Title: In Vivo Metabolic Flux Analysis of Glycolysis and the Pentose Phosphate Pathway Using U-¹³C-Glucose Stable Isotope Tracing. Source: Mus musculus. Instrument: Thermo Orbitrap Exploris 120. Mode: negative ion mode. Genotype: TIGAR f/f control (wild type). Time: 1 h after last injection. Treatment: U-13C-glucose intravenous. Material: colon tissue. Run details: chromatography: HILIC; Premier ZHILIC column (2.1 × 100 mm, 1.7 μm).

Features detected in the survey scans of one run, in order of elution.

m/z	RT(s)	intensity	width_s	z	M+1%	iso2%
85.004	3	2.9e5	5	-	-	-
168.989	3	5.4e5	3	-	-	-
117.929	4	2.3e5	4	-	-	-
168.989	4	5.3e5	1	-	-	-
196.994	5	3.0e5	18	-	-	-
168.989	6	5.4e5	2	-	-	-
117.929	7	2.2e5	2	-	-	-
85.004	8	2.9e5	3	-	-	-
85.004	11	2.3e5	2	-	-	-
85.004	13	3.6e5	7	-	-	-
172.958	16	5.1e5	2	-	-	-
635.411	19	1.8e5	1	-	-	-
564.344	20	1.2e6	1	1	39	-
773.588	20	4.0e5	1	1	61	-
703.552	20	3.7e5	2	1	52	-
675.521	20	3.6e5	1	1	45	-
915.598	20	2.7e5	2	-	-	-
508.282	20	2.5e5	1	-	-	-
699.520	20	2.4e5	1	-	-	-
555.384	20	1.9e5	1	-	-	-
701.536	20	1.7e5	1	-	-	-
407.295	20	1.0e6	2	1	36	-
194.906	20	1.0e6	1	-	-	-
585.329	20	7.3e5	1	1	42	-
580.339	20	5.8e5	1	-	-	-
402.991	20	5.7e5	1	-	-	-
655.421	20	5.4e5	2	-	-	-
438.949	20	5.0e5	1	-	-	-
465.009	20	4.8e5	1	-	-	-
436.952	20	4.1e5	2	-	-	-
409.311	20	4.0e5	1	-	-	-
467.006	20	2.8e5	1	-	-	-
496.973	20	2.7e5	1	-	-	-
117.929	20	2.5e5	4	-	-	-
677.434	20	2.1e5	1	-	-	-
498.970	20	2.1e5	1	-	-	-
594.510	20	2.0e5	1	-	-	-
504.263	20	1.8e5	1	-	-	-
457.226	20	1.3e6	1	1	27	-
965.427	20	1.1e6	1	-	-	-
